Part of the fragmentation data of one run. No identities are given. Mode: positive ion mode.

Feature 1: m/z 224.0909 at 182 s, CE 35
strong (>30%): 112.0512 113.0543
medium (5-30%): 113.0479
weak (<5%): 95.0245 96.0278 69.0452

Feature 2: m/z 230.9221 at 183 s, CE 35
strong (>30%): 72.0810 86.0966 114.0918 70.0653

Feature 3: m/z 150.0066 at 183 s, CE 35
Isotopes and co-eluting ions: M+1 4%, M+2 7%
strong (>30%): 132.1025 70.0654 88.0760 133.0377

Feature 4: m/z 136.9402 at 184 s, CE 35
strong (>30%): 119.0355 110.0352 94.0403 81.0702 82.0403 81.8833 55.0294 64.9454
medium (5-30%): 58.9177

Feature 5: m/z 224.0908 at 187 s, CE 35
strong (>30%): 112.0512 113.0543
medium (5-30%): 113.0479
weak (<5%): 95.0245 96.0278 112.8962 69.0451

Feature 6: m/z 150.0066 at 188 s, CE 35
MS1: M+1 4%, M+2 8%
strong (>30%): 143.0212 122.6633 57.5363 108.9444

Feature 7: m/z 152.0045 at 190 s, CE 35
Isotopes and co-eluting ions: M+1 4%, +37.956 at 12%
strong (>30%): 61.8287 99.7432 55.5139

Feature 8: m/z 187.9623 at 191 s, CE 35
strong (>30%): 58.0734 149.9676 150.0016

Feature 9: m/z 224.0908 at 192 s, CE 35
strong (>30%): 112.0512 113.0543
medium (5-30%): 113.0479
weak (<5%): 95.0245 96.0278 112.8963 69.0452

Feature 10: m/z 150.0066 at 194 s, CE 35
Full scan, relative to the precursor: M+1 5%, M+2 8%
strong (>30%): 63.7413 115.5021 96.1174 62.0008 111.8285 111.4846

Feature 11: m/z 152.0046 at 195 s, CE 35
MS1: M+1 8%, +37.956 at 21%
strong (>30%): 50.2048 110.4299 71.1109 68.8068 103.0520 123.3869 131.9039 50.6795 123.2358 103.3874 121.6209 71.4410 85.8763 53.3602

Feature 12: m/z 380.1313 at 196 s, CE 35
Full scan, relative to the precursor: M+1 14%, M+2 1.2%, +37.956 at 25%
strong (>30%): 137.0464 112.0511
medium (5-30%): 112.8963
weak (<5%): 269.0889

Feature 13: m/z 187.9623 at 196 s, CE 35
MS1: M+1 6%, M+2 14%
strong (>30%): 140.8304 139.1215 53.0134 57.9324

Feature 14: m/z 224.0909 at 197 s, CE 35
strong (>30%): 112.0511 113.0542
medium (5-30%): 113.0479
weak (<5%): 95.0245 96.0279 69.0450 178.0729

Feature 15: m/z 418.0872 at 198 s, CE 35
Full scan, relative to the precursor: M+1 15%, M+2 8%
strong (>30%): 307.0451
medium (5-30%): 150.0068 175.0023
weak (<5%): 162.9799 139.1533

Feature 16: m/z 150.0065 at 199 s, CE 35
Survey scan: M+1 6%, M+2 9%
strong (>30%): 67.0525 99.9085 117.8633 115.0828

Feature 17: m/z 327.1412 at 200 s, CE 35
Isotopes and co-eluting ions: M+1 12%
strong (>30%): 59.0608
weak (<5%): 137.0463

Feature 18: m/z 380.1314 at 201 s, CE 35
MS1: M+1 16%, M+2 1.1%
strong (>30%): 137.0465 112.0511
weak (<5%): 112.8963 269.0893

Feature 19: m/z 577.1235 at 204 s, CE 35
strong (>30%): 309.0431 307.0451 308.0488
medium (5-30%): 177.0002 175.0019
weak (<5%): 208.2548 71.9681 176.0051 470.0082 267.7977 139.8331 195.1588 60.9012 71.0242 185.8079

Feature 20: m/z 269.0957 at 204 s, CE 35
strong (>30%): 137.0464
weak (<5%): 110.0355 119.0358

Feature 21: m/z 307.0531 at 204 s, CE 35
strong (>30%): 175.0023
weak (<5%): 149.0242 151.1024

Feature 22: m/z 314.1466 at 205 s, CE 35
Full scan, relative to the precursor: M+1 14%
strong (>30%): 137.0463
weak (<5%): 136.0619 138.0495

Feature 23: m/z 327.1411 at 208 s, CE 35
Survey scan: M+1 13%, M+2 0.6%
strong (>30%): 59.0608
weak (<5%): 137.0463

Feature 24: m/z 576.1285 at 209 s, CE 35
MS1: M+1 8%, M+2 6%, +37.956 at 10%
strong (>30%): 307.0451 308.0486
medium (5-30%): 175.0023
weak (<5%): 176.0054 309.0433

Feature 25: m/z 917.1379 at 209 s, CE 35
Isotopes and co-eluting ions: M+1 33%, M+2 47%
strong (>30%): 112.8962 345.0012
medium (5-30%): 380.9779 307.0452
weak (<5%): 613.0842 212.9584 690.3764 197.0171 153.9433 397.4249 92.9543 235.9837 62.9785 63.0780

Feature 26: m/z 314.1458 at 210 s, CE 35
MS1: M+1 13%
strong (>30%): 137.0464
weak (<5%): 136.0621 97.0287

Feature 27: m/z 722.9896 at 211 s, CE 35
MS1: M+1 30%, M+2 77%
strong (>30%): 307.0451
medium (5-30%): 345.0009 418.9331 651.0372
weak (<5%): 175.0020 680.1944 424.8808 608.6799 496.9669 507.1613 112.8959 78.9855 70.8831 78.9963 57.9080

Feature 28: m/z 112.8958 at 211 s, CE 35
strong (>30%): 95.0244 69.0449

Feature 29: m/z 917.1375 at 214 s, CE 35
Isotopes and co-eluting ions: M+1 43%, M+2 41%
strong (>30%): 112.8962 345.0011
medium (5-30%): 380.9780 307.0454
weak (<5%): 212.9580 72.8811 600.4109 412.3947 87.0695 194.9517

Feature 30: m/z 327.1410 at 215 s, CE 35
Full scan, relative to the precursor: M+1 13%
strong (>30%): 59.0608
weak (<5%): 137.0462

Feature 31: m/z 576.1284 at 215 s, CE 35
strong (>30%): 307.0451 308.0485
medium (5-30%): 175.0023
weak (<5%): 176.0057 309.0440

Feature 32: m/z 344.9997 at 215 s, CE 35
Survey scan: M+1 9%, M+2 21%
strong (>30%): 345.0011
medium (5-30%): 212.9583 167.1671 249.1004

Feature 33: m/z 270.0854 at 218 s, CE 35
strong (>30%): 137.0465 138.0496
medium (5-30%): 138.0432
weak (<5%): 110.0355

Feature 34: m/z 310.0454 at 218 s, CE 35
strong (>30%): 137.0463
medium (5-30%): 202.0841 146.1630 188.8943 149.9791 310.0462 150.0009 84.9132 69.0390

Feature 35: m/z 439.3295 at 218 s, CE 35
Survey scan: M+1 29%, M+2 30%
strong (>30%): 202.1809
medium (5-30%): 102.0916 70.0746 357.8385 81.9255 364.1786 321.1823

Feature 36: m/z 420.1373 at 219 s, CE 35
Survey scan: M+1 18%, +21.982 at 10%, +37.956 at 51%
strong (>30%): 137.0464
medium (5-30%): 152.0574
weak (<5%): 269.0894 149.0240

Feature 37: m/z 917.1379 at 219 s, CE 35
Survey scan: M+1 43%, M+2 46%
strong (>30%): 112.8963 345.0012
medium (5-30%): 380.9782 307.0455
weak (<5%): 613.0880 212.9583 455.4243 900.5992 142.9146 292.1219 358.1959 107.8732 78.9197 52.0719

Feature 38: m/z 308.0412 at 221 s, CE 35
strong (>30%): 175.0024 176.0061 57.0337
medium (5-30%): 59.0494

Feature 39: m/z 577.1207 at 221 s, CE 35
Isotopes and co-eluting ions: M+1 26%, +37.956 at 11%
strong (>30%): 309.0428 307.0450
medium (5-30%): 308.0486 177.0001
weak (<5%): 175.0019 424.1180 119.9246 134.0450

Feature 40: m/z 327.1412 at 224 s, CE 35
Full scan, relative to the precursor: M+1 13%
strong (>30%): 59.0608
weak (<5%): 137.0463

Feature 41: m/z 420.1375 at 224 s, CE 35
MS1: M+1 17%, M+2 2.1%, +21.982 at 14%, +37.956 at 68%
strong (>30%): 137.0464
medium (5-30%): 152.0573
weak (<5%): 269.0898 71.0859

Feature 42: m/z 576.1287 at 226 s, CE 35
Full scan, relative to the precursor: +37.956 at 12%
strong (>30%): 307.0450 308.0482
medium (5-30%): 175.0020 359.6957 395.9450 198.2382 539.3118 95.0041 235.2889

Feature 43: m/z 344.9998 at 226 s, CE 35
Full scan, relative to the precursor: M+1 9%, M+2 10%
strong (>30%): 345.0014
medium (5-30%): 314.2669 56.0399 112.8955 68.0540

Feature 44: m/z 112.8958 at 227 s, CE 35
strong (>30%): 112.8961 95.0245 91.9158 86.9594

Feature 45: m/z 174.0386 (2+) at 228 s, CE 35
strong (>30%): 174.0389 100.0761
medium (5-30%): 120.6317 62.9301 154.1752 138.2644 116.4767 289.2543 68.8274 90.6328

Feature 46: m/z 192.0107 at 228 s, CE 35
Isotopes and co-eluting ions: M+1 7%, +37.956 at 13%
strong (>30%): 91.0545 94.9885 81.0235 141.8839 71.9457

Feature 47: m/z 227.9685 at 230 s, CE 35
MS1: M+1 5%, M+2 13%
strong (>30%): 227.9692 225.0080 65.9813 89.0808

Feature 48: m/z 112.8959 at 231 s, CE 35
strong (>30%): 112.8961 95.0242

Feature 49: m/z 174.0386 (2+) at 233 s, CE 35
strong (>30%): 174.0390 100.0761
medium (5-30%): 97.4143 254.1490 97.3715 60.4988 75.7559 62.0013 160.8406 72.7156 101.2572 86.5478 116.5829 162.2867 188.7442 118.2600 107.4087 183.9419 133.8521

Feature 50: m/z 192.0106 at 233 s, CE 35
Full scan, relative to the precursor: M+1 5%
strong (>30%): 91.0546 173.5482 97.5806 105.2605 148.7959 141.1414 54.5585 55.5275 57.8695 81.3364

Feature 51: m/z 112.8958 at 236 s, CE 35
strong (>30%): 112.8963
medium (5-30%): 92.1173 95.0244 97.0493 103.0273 105.8891 69.0448 71.0177 107.0576 57.0236

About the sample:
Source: Vibrio cholerae
Acquired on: Thermo Fusion Orbitrap
Strain: N16961 background
Material: bacterial cells
Method: hilic pos
Run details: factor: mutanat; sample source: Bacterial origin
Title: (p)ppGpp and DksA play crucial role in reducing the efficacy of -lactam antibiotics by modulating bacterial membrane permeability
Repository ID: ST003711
